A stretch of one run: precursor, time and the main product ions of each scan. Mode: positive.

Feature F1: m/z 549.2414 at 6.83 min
peakList <- data.frame(peak_mz = c(229.155, 369.140, 244.091, 355.124, 147.079, 501.194, 195.077, 183.152, 209.095, 339.197, 198.084, 327.137, 216.101, 356.129, 213.089, 241.081, 484.166, 133.063, 230.149, 245.105, 101.073, 227.067),
  i = c(100, 33, 24, 18, 17, 17, 16, 15, 14, 13, 13, 12, 12, 12, 12, 11, 11, 11, 11, 10, 10, 10))

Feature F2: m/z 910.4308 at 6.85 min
peakList <- data.frame(peak_mz = c(910.432, 797.349, 244.131, 229.150, 798.355, 383.224, 384.239, 245.112, 405.210, 211.145, 344.180, 649.329, 680.283, 230.113, 482.209, 183.149, 284.122, 397.208, 650.329, 205.081, 507.232, 323.174),
  i = c(100, 11, 8, 6, 5, 5, 3, 3, 3, 3, 3, 2, 2, 2, 2, 2, 2, 2, 2, 2, 2, 2))

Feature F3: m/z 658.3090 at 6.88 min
peakList <- data.frame(peak_mz = c(245.113, 267.132, 246.115, 268.138, 303.181, 120.084),
  i = c(100, 35, 12, 5, 5, 4))

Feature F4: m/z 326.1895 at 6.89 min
peakList <- data.frame(peak_mz = c(179.118, 324.192, 244.129, 207.114, 227.102, 180.122, 116.072, 147.079, 151.121, 169.132, 245.134, 178.071, 184.135, 197.128, 309.179, 208.114, 137.074, 151.089, 130.051, 167.118, 278.186, 180.100),
  i = c(100, 95, 60, 42, 26, 22, 21, 20, 15, 12, 12, 11, 10, 10, 8, 6, 6, 6, 5, 5, 5, 4))

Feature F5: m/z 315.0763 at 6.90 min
peakList <- data.frame(peak_mz = c(152.058, 153.043, 135.033, 97.031, 273.134),
  i = c(100, 13, 11, 6, 5))

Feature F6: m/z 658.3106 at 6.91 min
peakList <- data.frame(peak_mz = c(245.113, 267.136, 303.182, 229.157, 211.142, 120.083, 246.122, 201.122, 183.149, 244.134, 116.070, 227.107, 268.142, 230.111, 326.208, 169.133, 320.157, 217.132, 397.171, 331.181, 263.140, 171.081),
  i = c(100, 31, 24, 20, 16, 14, 13, 12, 11, 11, 10, 9, 9, 9, 9, 8, 8, 8, 7, 7, 7, 7))

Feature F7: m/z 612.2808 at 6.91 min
peakList <- data.frame(peak_mz = c(280.144, 186.125, 308.142, 284.121, 281.148, 229.155, 214.118, 397.212, 244.137, 302.170, 288.151, 344.177, 383.228, 213.089, 309.144, 266.153, 227.080, 399.180, 496.280, 285.125, 211.143, 468.281),
  i = c(100, 92, 40, 33, 30, 26, 24, 22, 19, 16, 15, 13, 13, 12, 12, 11, 11, 11, 11, 10, 10, 10))

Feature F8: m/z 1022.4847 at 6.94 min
peakList <- data.frame(peak_mz = c(1022.486, 496.274, 924.507, 595.341, 245.116, 468.279, 724.388, 925.508, 383.196, 497.274, 397.206, 284.123, 244.129, 527.210, 428.142, 596.346, 229.152, 926.511, 827.437, 825.447, 673.345, 705.344),
  i = c(100, 40, 33, 26, 19, 17, 17, 16, 14, 14, 14, 12, 11, 11, 10, 10, 10, 10, 9, 8, 8, 8))

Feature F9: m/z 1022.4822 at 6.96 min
peakList <- data.frame(peak_mz = c(1022.482, 496.278, 924.506, 595.345, 925.506, 383.192, 397.210, 245.114, 497.279, 724.388, 596.354, 284.129, 215.138, 923.416, 825.437, 428.146, 725.397, 398.206, 827.444, 1018.456, 229.157, 469.284),
  i = c(100, 41, 33, 30, 22, 20, 16, 14, 14, 11, 10, 10, 9, 8, 7, 7, 7, 7, 7, 6, 6, 6))

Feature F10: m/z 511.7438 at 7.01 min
peakList <- data.frame(peak_mz = c(284.124, 397.203, 201.124, 312.155, 496.280, 330.165, 283.127, 266.145, 369.213, 116.073, 497.283, 183.112, 155.118, 383.192, 300.164, 245.113, 155.084, 215.138, 197.127, 255.135, 229.154, 256.129),
  i = c(100, 58, 52, 52, 44, 39, 35, 33, 31, 24, 23, 21, 21, 20, 19, 18, 18, 17, 15, 15, 14, 14))

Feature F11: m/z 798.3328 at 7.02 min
peakList <- data.frame(peak_mz = c(798.330, 459.186, 460.193, 229.155, 711.296, 574.214, 211.141, 245.119, 372.154, 244.126, 183.148, 512.217, 362.134, 230.115, 152.059, 461.184, 485.185, 575.199, 433.175, 397.184, 354.180, 136.075),
  i = c(100, 49, 15, 14, 7, 7, 6, 6, 5, 5, 4, 4, 4, 4, 4, 4, 4, 4, 3, 3, 3, 3))

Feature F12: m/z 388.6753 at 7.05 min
peakList <- data.frame(peak_mz = c(203.103, 136.077, 197.129, 159.078, 198.133, 204.106, 340.151, 225.123, 187.073, 277.161, 137.079, 141.069, 170.060, 188.072, 383.184, 185.091, 155.085, 273.155, 348.164, 119.052, 350.137, 205.104),
  i = c(100, 77, 71, 25, 18, 16, 12, 11, 11, 8, 8, 8, 8, 6, 6, 6, 6, 5, 5, 5, 4, 4))

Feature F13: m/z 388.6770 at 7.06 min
peakList <- data.frame(peak_mz = c(197.129, 203.102, 136.076, 159.077, 225.124, 185.090, 198.131, 340.149, 137.081, 204.103, 294.142, 383.191, 119.051, 141.067, 229.122, 129.068, 226.122, 223.144, 211.140, 366.169, 261.124, 170.058),
  i = c(100, 91, 74, 35, 33, 17, 13, 12, 10, 9, 8, 8, 7, 6, 5, 5, 5, 5, 5, 5, 4, 4))

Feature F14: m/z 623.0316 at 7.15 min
peakList <- data.frame(peak_mz = c(540.006, 623.032, 477.989, 558.017, 393.972, 475.993, 455.986, 331.954, 413.978, 415.972, 541.012, 351.958, 289.942, 229.154, 457.977, 228.134, 353.956, 204.977, 287.945, 478.990),
  i = c(100, 96, 31, 30, 22, 19, 17, 13, 13, 12, 11, 6, 6, 6, 6, 5, 4, 4, 4, 4))

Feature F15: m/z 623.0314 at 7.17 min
peakList <- data.frame(peak_mz = c(623.032, 540.006, 477.988, 558.017, 393.972, 475.996, 455.987, 415.972, 413.977, 541.006, 351.959, 331.953, 457.983, 289.942, 353.954, 228.136, 478.986, 229.154, 287.948, 291.938, 373.967, 284.126),
  i = c(100, 98, 42, 35, 24, 24, 21, 14, 13, 11, 10, 9, 7, 7, 7, 6, 5, 5, 5, 5, 4, 4))

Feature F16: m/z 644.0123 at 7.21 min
peakList <- data.frame(peak_mz = c(229.157, 340.186, 360.195, 257.147, 341.187, 213.121, 344.167, 230.166, 263.134, 229.113, 152.056, 211.143, 372.151, 169.138, 388.190, 259.176, 186.126, 284.124, 244.120, 267.125, 416.194, 410.189),
  i = c(100, 34, 25, 18, 17, 17, 17, 16, 16, 15, 14, 14, 14, 13, 11, 11, 11, 10, 10, 9, 9, 8))

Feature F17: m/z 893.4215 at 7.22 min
peakList <- data.frame(peak_mz = c(274.091, 230.113, 292.104, 204.087, 203.104, 316.189, 344.179, 229.152, 275.091, 231.113, 179.035, 244.129, 317.186, 245.116, 317.142, 412.193, 186.073, 583.326, 230.158, 478.093, 891.454, 189.094),
  i = c(100, 68, 41, 30, 29, 24, 23, 22, 22, 17, 17, 17, 15, 15, 14, 12, 11, 11, 11, 10, 10, 9))

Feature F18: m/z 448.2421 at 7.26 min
peakList <- data.frame(peak_mz = c(349.173, 448.243, 350.177, 237.119, 138.057, 193.096, 140.069, 227.064, 190.079, 284.136, 201.126, 211.077, 169.076, 194.117, 244.127, 116.078, 213.115, 197.131, 252.119, 214.147, 183.093, 375.094),
  i = c(100, 49, 24, 20, 14, 12, 10, 10, 8, 8, 7, 7, 7, 7, 6, 6, 6, 6, 6, 5, 5, 5))

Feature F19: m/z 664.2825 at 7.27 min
peakList <- data.frame(peak_mz = c(203.103, 136.077, 229.152, 204.106, 183.150, 245.130, 329.185, 263.140, 244.131, 215.139, 261.122, 284.129, 296.114, 187.111, 195.111, 308.148, 297.128, 106.055, 147.077, 365.156, 226.112, 337.193),
  i = c(100, 57, 25, 13, 13, 9, 8, 8, 7, 7, 6, 5, 5, 5, 5, 4, 4, 4, 4, 4, 4, 4))

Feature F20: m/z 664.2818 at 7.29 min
peakList <- data.frame(peak_mz = c(203.104, 136.078, 229.155, 170.061, 120.083, 244.130, 230.111, 171.071, 227.107, 299.112, 261.113, 271.123, 188.102, 320.174, 159.096, 228.135, 357.178, 331.133, 380.186, 133.088, 211.146, 289.138),
  i = c(100, 41, 28, 19, 19, 16, 12, 9, 8, 8, 7, 7, 7, 7, 7, 7, 7, 6, 6, 6, 6, 6))

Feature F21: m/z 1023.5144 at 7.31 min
peakList <- data.frame(peak_mz = c(1023.513, 245.117, 496.272, 583.319, 229.152, 827.425, 397.197, 440.245, 924.498, 244.130, 120.085, 468.285, 356.140, 925.516, 383.232, 230.115, 344.189, 926.529, 245.090, 429.217, 584.332, 384.238),
  i = c(100, 24, 22, 19, 15, 14, 13, 11, 11, 10, 9, 8, 8, 8, 8, 8, 7, 7, 7, 7, 7, 6))

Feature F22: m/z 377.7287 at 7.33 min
peakList <- data.frame(peak_mz = c(287.211, 174.130, 315.206, 188.142, 244.127, 316.210, 147.079, 171.065, 227.103, 169.135, 288.213, 170.058, 357.124, 175.129, 174.106, 130.052, 255.078, 115.089, 120.087, 211.082, 201.162, 263.079),
  i = c(100, 66, 62, 54, 32, 24, 24, 19, 13, 13, 12, 12, 10, 10, 9, 9, 7, 7, 7, 7, 6, 6))

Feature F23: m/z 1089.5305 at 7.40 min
peakList <- data.frame(peak_mz = c(376.184, 454.192, 601.262, 261.123, 714.351, 377.190, 602.267, 233.130, 573.262, 715.348, 455.192, 262.121, 183.142, 244.094, 583.251, 245.119, 489.262, 538.232, 331.126, 574.266, 456.190, 227.105),
  i = c(100, 81, 80, 49, 34, 32, 29, 28, 21, 18, 16, 16, 11, 11, 11, 11, 9, 9, 8, 8, 8, 8))

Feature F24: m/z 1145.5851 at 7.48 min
peakList <- data.frame(peak_mz = c(1145.587, 215.141, 440.248, 653.379, 487.249, 503.231, 230.116, 245.119, 683.163, 344.174, 638.364, 244.125, 650.330, 311.099, 99.879, 392.216, 555.327, 558.156, 610.174, 195.075, 540.292, 541.297),
  i = c(100, 5, 4, 4, 4, 4, 4, 3, 3, 3, 3, 3, 3, 3, 3, 3, 3, 3, 3, 3, 3, 3))

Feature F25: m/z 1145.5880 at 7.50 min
peakList <- data.frame(peak_mz = c(1145.590, 274.090, 295.160, 392.225, 409.208, 1143.399, 344.185, 953.321, 231.125, 271.089, 540.285, 245.112, 244.135, 336.159, 203.106, 213.125, 389.178, 440.243, 489.199, 539.290, 1132.521, 652.377),
  i = c(100, 5, 4, 4, 4, 4, 3, 3, 3, 3, 3, 3, 3, 3, 3, 3, 3, 3, 3, 3, 3, 3))

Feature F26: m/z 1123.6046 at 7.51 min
peakList <- data.frame(peak_mz = c(539.283, 652.370, 344.179, 583.323, 295.164, 392.217, 540.286, 472.240, 780.425, 511.290, 653.373, 584.328, 781.426, 454.227, 227.099, 393.221, 512.295, 455.271, 585.318, 455.218, 345.186, 247.128),
  i = c(100, 83, 69, 54, 53, 50, 37, 35, 28, 28, 27, 23, 20, 17, 13, 13, 12, 12, 11, 10, 10, 10))

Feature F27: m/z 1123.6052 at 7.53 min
peakList <- data.frame(peak_mz = c(539.286, 344.181, 652.371, 583.326, 295.164, 392.214, 472.240, 540.291, 511.291, 227.100, 780.427, 653.376, 512.297, 454.224, 781.447, 314.181, 345.182, 584.321, 296.169, 455.218, 568.289, 624.365),
  i = c(100, 61, 52, 42, 37, 33, 32, 28, 28, 26, 26, 23, 18, 18, 14, 13, 12, 12, 11, 9, 9, 9))

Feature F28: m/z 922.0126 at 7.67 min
peakList <- data.frame(peak_mz = c(922.012, 229.159, 244.129, 263.136, 230.109, 354.168, 245.136, 245.113, 326.208, 215.142, 213.121, 673.277, 578.250, 170.071, 274.089, 540.185, 789.978, 577.269, 416.179, 227.103, 356.167, 786.212),
  i = c(100, 12, 10, 8, 7, 7, 6, 6, 6, 6, 6, 6, 5, 5, 5, 5, 5, 5, 5, 4, 4, 4))

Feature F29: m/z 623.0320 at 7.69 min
peakList <- data.frame(peak_mz = c(623.034, 540.005, 477.988, 558.016, 455.988, 393.969, 475.994, 413.977, 415.971, 331.952, 541.008, 351.959, 457.981, 289.944, 311.950, 414.968, 204.975, 373.962, 290.926, 411.979, 291.936, 395.962),
  i = c(100, 88, 38, 34, 27, 22, 17, 15, 14, 12, 12, 9, 7, 5, 5, 5, 4, 4, 4, 4, 4, 4))

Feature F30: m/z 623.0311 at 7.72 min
peakList <- data.frame(peak_mz = c(540.005, 623.032, 477.989, 558.017, 393.970, 455.986, 475.992, 415.970, 413.976, 541.010, 331.950, 351.959, 457.979, 289.943, 333.948, 353.953, 287.948, 559.019, 291.941, 391.974, 395.974),
  i = c(100, 86, 40, 29, 25, 19, 16, 14, 12, 12, 9, 9, 9, 7, 5, 5, 5, 5, 4, 4, 4))

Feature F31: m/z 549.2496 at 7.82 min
peakList <- data.frame(peak_mz = c(549.252, 420.211, 229.154, 230.115, 183.149, 421.220, 373.136, 231.095, 420.146, 239.084, 374.200, 260.122, 349.172, 247.123, 170.056, 547.260, 342.164, 258.071, 352.121, 460.221, 209.085, 369.175),
  i = c(100, 42, 21, 14, 12, 10, 10, 9, 9, 8, 7, 7, 7, 7, 6, 6, 6, 6, 6, 6, 6, 6))

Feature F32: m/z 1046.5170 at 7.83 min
peakList <- data.frame(peak_mz = c(1046.519, 798.345, 530.239, 203.104, 336.173, 578.270, 288.118, 583.326, 1032.621, 411.185, 653.380, 181.095, 842.305, 244.134, 272.122, 820.319, 356.139, 302.169, 200.143, 151.121, 944.669, 320.162),
  i = c(100, 9, 9, 8, 7, 7, 7, 6, 6, 6, 5, 5, 5, 5, 5, 5, 5, 5, 5, 4, 4, 4))

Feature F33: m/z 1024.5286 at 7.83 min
peakList <- data.frame(peak_mz = c(539.284, 295.163, 245.113, 392.212, 652.366, 653.368, 583.318, 540.290, 373.174, 355.161, 511.283, 512.297, 342.178, 780.437, 584.323, 246.118, 229.155, 486.265, 314.183, 393.221, 541.292, 356.146),
  i = c(100, 93, 81, 72, 63, 43, 42, 34, 32, 29, 26, 20, 19, 19, 17, 15, 13, 13, 13, 12, 11, 11))

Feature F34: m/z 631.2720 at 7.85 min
peakList <- data.frame(peak_mz = c(229.098, 258.108, 184.076, 230.102, 241.084, 229.154, 183.089, 259.107, 147.075, 188.073, 328.163, 231.119, 223.070, 283.144, 257.093, 215.088, 229.063),
  i = c(100, 18, 16, 14, 11, 9, 9, 8, 7, 7, 6, 5, 5, 5, 5, 4, 4))

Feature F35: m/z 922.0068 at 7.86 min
peakList <- data.frame(peak_mz = c(922.014, 244.130, 428.212, 201.122, 229.158, 275.141, 299.135, 480.221, 290.158, 260.129, 245.107, 203.112, 920.344, 197.133, 526.266, 590.323, 170.067, 472.298, 506.246, 509.177, 583.345, 268.137),
  i = c(100, 11, 9, 9, 8, 8, 8, 7, 7, 7, 6, 6, 6, 6, 6, 6, 6, 6, 6, 6, 6, 6))

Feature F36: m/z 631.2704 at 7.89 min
peakList <- data.frame(peak_mz = c(229.098, 230.101, 184.078, 241.083, 258.107, 276.122, 183.091, 231.111, 223.072, 188.076, 283.146, 212.098, 259.108, 485.209, 257.091, 356.161, 147.076, 185.081, 244.127, 227.103, 170.058, 374.169),
  i = c(100, 25, 23, 15, 14, 13, 12, 8, 8, 8, 8, 6, 6, 5, 5, 5, 5, 5, 5, 4, 4, 4))

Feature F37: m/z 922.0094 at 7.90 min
peakList <- data.frame(peak_mz = c(922.014, 230.119, 244.127, 544.225, 263.138, 229.157, 422.172, 920.347, 417.192, 543.295, 609.084, 440.271, 509.148, 617.270, 390.087, 140.068, 465.158, 489.265, 675.254, 684.255, 227.104, 371.097),
  i = c(100, 12, 12, 11, 10, 9, 8, 8, 7, 7, 6, 6, 6, 6, 5, 5, 5, 5, 5, 5, 5, 5))

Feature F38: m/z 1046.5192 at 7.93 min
peakList <- data.frame(peak_mz = c(1046.513, 245.115, 373.174, 918.503, 274.091, 229.149, 786.331, 344.169, 1000.506, 917.439, 211.151, 849.397, 244.127, 302.163, 581.255, 558.159, 528.295, 653.368, 703.165, 653.238, 212.110, 326.205),
  i = c(100, 3, 3, 2, 2, 2, 2, 2, 2, 2, 2, 2, 2, 2, 1, 1, 1, 1, 1, 1, 1, 1))

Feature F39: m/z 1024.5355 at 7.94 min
peakList <- data.frame(peak_mz = c(539.285, 295.165, 392.217, 652.371, 245.112, 583.322, 511.288, 540.288, 653.372, 314.186, 584.328, 355.162, 393.220, 373.171, 342.178, 780.430, 356.147, 512.292, 827.437, 455.267, 296.166, 781.440),
  i = c(100, 85, 84, 63, 61, 52, 43, 33, 29, 28, 27, 26, 22, 20, 19, 18, 13, 12, 11, 9, 9, 9))

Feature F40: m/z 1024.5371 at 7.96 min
peakList <- data.frame(peak_mz = c(539.286, 295.166, 392.216, 652.367, 245.113, 583.326, 511.291, 540.293, 355.162, 653.370, 393.217, 373.166, 314.185, 584.334, 296.172, 342.178, 455.264, 512.291, 624.380, 356.155, 486.268, 148.059),
  i = c(100, 88, 64, 53, 46, 38, 33, 33, 20, 20, 17, 16, 15, 12, 11, 11, 11, 9, 9, 8, 8, 7))

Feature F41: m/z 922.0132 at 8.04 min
peakList <- data.frame(peak_mz = c(922.012, 229.155, 295.156, 244.127, 326.204, 197.127, 331.151, 741.285, 303.138, 242.194, 245.124, 211.143, 367.049, 383.231, 234.073, 381.132, 363.171, 218.007, 380.230, 429.154, 639.234, 218.094),
  i = c(100, 10, 7, 7, 6, 6, 5, 5, 5, 5, 5, 5, 5, 5, 5, 4, 4, 4, 4, 4, 4, 4))

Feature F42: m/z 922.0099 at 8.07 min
peakList <- data.frame(peak_mz = c(922.014, 229.158, 437.185, 790.006, 326.202, 211.144, 245.118, 185.093, 373.180, 548.174, 300.165, 920.508, 230.112, 242.115, 918.388, 409.243, 480.192, 785.333, 215.142, 277.125, 147.070, 344.188),
  i = c(100, 10, 10, 9, 8, 8, 7, 7, 7, 7, 7, 7, 6, 6, 6, 6, 6, 6, 6, 6, 6, 6))

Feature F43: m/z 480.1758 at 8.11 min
peakList <- data.frame(peak_mz = c(367.094, 480.177, 368.100, 140.070, 432.205, 434.220, 358.141, 223.099, 107.086, 265.103, 99.013, 224.043, 153.101, 185.132, 209.126, 438.214, 123.041, 321.108, 161.134, 193.059, 196.118, 247.169),
  i = c(100, 37, 23, 9, 9, 8, 8, 7, 7, 6, 6, 6, 6, 6, 6, 6, 6, 6, 6, 5, 5, 5))

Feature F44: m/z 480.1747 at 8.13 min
peakList <- data.frame(peak_mz = c(367.088, 480.180, 270.042, 368.097, 187.112, 188.124, 434.193, 399.326, 369.088, 250.131, 477.252, 269.094, 388.192, 174.974, 267.048, 251.085, 177.097, 209.130, 277.144, 158.102, 285.145, 154.082),
  i = c(100, 47, 34, 20, 14, 10, 9, 8, 8, 7, 7, 6, 6, 6, 6, 6, 6, 6, 6, 6, 6, 5))

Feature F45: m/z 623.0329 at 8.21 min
peakList <- data.frame(peak_mz = c(540.006, 623.030, 477.987, 558.014, 393.968, 475.994, 455.986, 413.979, 331.954, 541.008, 415.970, 457.983, 351.961, 289.941, 290.929, 478.986, 291.940, 287.946, 395.968, 269.940, 247.930, 333.948),
  i = c(100, 88, 41, 33, 26, 25, 24, 14, 13, 11, 11, 9, 8, 7, 6, 5, 5, 5, 5, 5, 5, 4))

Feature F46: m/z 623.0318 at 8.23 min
peakList <- data.frame(peak_mz = c(540.005, 623.033, 477.988, 558.017, 393.969, 475.995, 455.989, 415.969, 331.954, 541.005, 413.976, 351.959, 289.944, 395.966, 287.949, 559.014, 457.987, 478.993, 245.937, 290.924, 353.953, 291.938),
  i = c(100, 87, 43, 33, 24, 23, 23, 15, 14, 13, 13, 9, 8, 7, 6, 6, 6, 5, 5, 5, 5, 5))

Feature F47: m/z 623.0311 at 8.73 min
peakList <- data.frame(peak_mz = c(540.005, 623.032, 477.987, 558.016, 475.993, 393.970, 455.987, 415.969, 413.975, 331.953, 289.942, 541.010, 351.963, 395.969, 457.984, 353.953, 352.943, 478.986, 290.926, 373.960),
  i = c(100, 99, 36, 34, 28, 22, 17, 14, 14, 13, 9, 9, 8, 6, 5, 5, 5, 5, 4, 4))

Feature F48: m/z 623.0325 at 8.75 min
peakList <- data.frame(peak_mz = c(623.032, 540.007, 477.989, 558.018, 475.993, 455.987, 393.970, 541.006, 415.971, 413.974, 331.954, 457.983, 333.951, 351.961, 373.959, 478.987, 353.959, 289.943, 352.944, 311.950, 391.970, 559.029),
  i = c(100, 98, 39, 37, 25, 25, 23, 16, 15, 15, 12, 9, 7, 7, 7, 6, 6, 6, 5, 5, 5, 4))

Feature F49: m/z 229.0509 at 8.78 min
peakList <- data.frame(peak_mz = c(183.090, 107.065, 142.063, 184.094, 155.066, 189.111, 198.099, 224.102),
  i = c(100, 11, 9, 8, 7, 6, 5, 5))

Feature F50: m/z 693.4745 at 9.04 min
peakList <- data.frame(peak_mz = c(693.477, 244.138, 691.370, 385.223, 316.191, 245.123, 260.177, 336.257, 469.186, 225.056, 471.223, 566.068, 447.159, 477.187, 295.156, 404.217, 173.098, 343.137, 254.157, 567.190, 276.108, 279.166),
  i = c(100, 11, 11, 8, 7, 7, 6, 6, 6, 6, 6, 6, 6, 6, 6, 6, 6, 6, 5, 5, 5, 5))

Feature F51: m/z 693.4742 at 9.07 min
peakList <- data.frame(peak_mz = c(693.477, 229.054, 405.155, 324.160, 120.086, 567.217, 173.098, 257.078, 691.467, 223.114, 237.094, 412.172, 437.190, 464.257, 173.053, 357.150, 409.185, 613.562, 630.215, 163.153, 280.166, 639.362),
  i = c(100, 6, 6, 5, 5, 5, 5, 4, 4, 4, 4, 4, 4, 4, 4, 4, 4, 4, 4, 4, 4, 4))

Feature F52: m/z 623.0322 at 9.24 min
peakList <- data.frame(peak_mz = c(540.005, 623.031, 477.988, 558.017, 393.969, 475.993, 455.987, 413.975, 415.969, 541.009, 331.954, 351.957, 289.945, 395.963, 457.989, 478.995, 353.955, 559.024),
  i = c(100, 91, 36, 31, 27, 22, 19, 15, 13, 12, 11, 8, 8, 5, 5, 5, 4, 4))

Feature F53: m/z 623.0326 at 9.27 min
peakList <- data.frame(peak_mz = c(540.005, 623.032, 558.015, 477.988, 475.994, 393.970, 455.984, 413.976, 415.971, 331.953, 541.004, 351.959, 457.982, 289.942, 125.993, 329.954, 269.935, 395.967, 353.957, 290.926, 476.991, 287.947),
  i = c(100, 92, 35, 34, 24, 22, 19, 17, 16, 11, 11, 8, 6, 6, 6, 5, 5, 5, 5, 5, 4, 4))

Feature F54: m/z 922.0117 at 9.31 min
peakList <- data.frame(peak_mz = c(922.015, 401.209, 230.154, 549.497, 402.191, 587.543, 183.151, 440.130, 133.027, 789.995, 919.352, 169.131, 268.116, 270.227, 211.142, 455.146),
  i = c(100, 10, 6, 6, 5, 5, 5, 5, 5, 5, 5, 4, 4, 4, 4, 4))

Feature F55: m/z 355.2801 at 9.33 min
peakList <- data.frame(peak_mz = c(355.281, 119.056, 149.062, 151.081, 133.068, 147.076, 134.074, 142.087, 101.043, 312.184, 353.205, 191.107, 115.059, 101.097, 308.128, 244.131, 320.186, 338.347, 96.983, 297.278, 166.088, 177.069),
  i = c(100, 17, 8, 7, 7, 6, 6, 5, 4, 4, 4, 4, 4, 4, 3, 3, 3, 3, 3, 3, 3, 3))

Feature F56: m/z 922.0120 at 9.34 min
peakList <- data.frame(peak_mz = c(922.011, 169.135, 183.150, 401.203, 588.554, 184.064, 219.171, 550.499, 195.096, 165.069, 243.078, 337.174, 761.387, 918.373, 357.099, 422.266, 639.256, 326.211, 375.275, 401.171, 839.264),
  i = c(100, 10, 9, 8, 5, 5, 5, 5, 5, 5, 5, 5, 5, 5, 5, 4, 4, 4, 4, 4, 4))

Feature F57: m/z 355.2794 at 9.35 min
peakList <- data.frame(peak_mz = c(355.280, 133.066, 119.055, 137.064, 101.043, 308.130, 238.119, 213.163, 229.065, 103.075, 292.204, 195.072, 201.083, 245.135, 96.999, 213.114, 165.089, 294.118, 277.215, 133.043, 185.140, 338.119),
  i = c(100, 12, 10, 7, 7, 5, 5, 5, 5, 4, 4, 4, 4, 4, 4, 4, 3, 3, 3, 3, 3, 3))

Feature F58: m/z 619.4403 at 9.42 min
peakList <- data.frame(peak_mz = c(619.439, 540.006, 558.017, 477.989, 475.994, 393.970, 455.986, 413.977, 415.971, 331.949, 351.959, 541.008, 289.939, 457.985, 287.948, 371.968, 353.957, 478.977, 395.961),
  i = c(100, 95, 39, 35, 24, 22, 13, 13, 12, 11, 8, 8, 7, 6, 5, 4, 4, 4, 4))

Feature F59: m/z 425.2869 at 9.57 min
peakList <- data.frame(peak_mz = c(425.287, 324.322, 365.213, 171.017, 162.053, 292.132, 126.088, 292.159, 350.102, 141.106, 317.153, 204.045, 201.011, 224.128, 279.158, 207.100, 355.093, 176.068, 176.966),
  i = c(100, 4, 3, 3, 2, 2, 2, 2, 2, 2, 2, 2, 2, 2, 2, 2, 2, 2, 2))

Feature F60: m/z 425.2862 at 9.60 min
peakList <- data.frame(peak_mz = c(425.285, 277.205, 107.053, 325.324, 382.291, 248.174, 344.157, 382.181, 149.135, 253.188, 149.033, 156.026, 175.104, 259.131, 161.134, 314.140, 269.109, 368.252, 171.014),
  i = c(100, 5, 5, 5, 4, 4, 4, 4, 4, 4, 4, 4, 4, 4, 3, 3, 3, 3, 3))

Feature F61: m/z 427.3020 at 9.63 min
peakList <- data.frame(peak_mz = c(427.305, 324.326, 425.217, 425.286, 243.072, 337.226, 155.016, 171.006, 181.083, 295.090, 181.140),
  i = c(100, 10, 8, 8, 7, 5, 5, 5, 5, 5, 5))

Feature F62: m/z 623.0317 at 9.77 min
peakList <- data.frame(peak_mz = c(623.032, 540.006, 477.989, 558.017, 393.971, 475.993, 455.987, 413.975, 331.955, 415.977, 541.009, 289.941, 351.961, 478.982, 457.986, 329.961, 291.937, 353.952),
  i = c(100, 92, 41, 32, 22, 21, 17, 14, 11, 10, 9, 7, 6, 5, 5, 5, 5, 4))

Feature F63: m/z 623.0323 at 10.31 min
peakList <- data.frame(peak_mz = c(623.031, 540.005, 477.989, 558.017, 475.993, 393.970, 413.977, 455.989, 415.974, 541.010, 353.956, 331.954, 351.959, 289.943, 457.981, 559.022, 125.992, 371.971, 287.943, 494.010, 204.978, 269.939),
  i = c(100, 95, 42, 35, 24, 23, 18, 17, 11, 11, 8, 8, 7, 6, 6, 6, 5, 4, 4, 4, 4, 4))

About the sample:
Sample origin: Staphylococcus aureus
MS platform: maXis
Study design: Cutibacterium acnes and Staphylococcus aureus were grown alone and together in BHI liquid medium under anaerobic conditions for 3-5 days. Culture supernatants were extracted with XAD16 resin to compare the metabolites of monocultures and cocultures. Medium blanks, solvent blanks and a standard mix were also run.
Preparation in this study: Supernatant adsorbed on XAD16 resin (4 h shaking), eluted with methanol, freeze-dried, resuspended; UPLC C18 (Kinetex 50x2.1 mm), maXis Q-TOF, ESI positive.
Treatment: monoculture
Strain: JE2
Material: culture supernatant XAD16 extract
Medium: BHI liquid medium
Setting: anaerobic culture
Method: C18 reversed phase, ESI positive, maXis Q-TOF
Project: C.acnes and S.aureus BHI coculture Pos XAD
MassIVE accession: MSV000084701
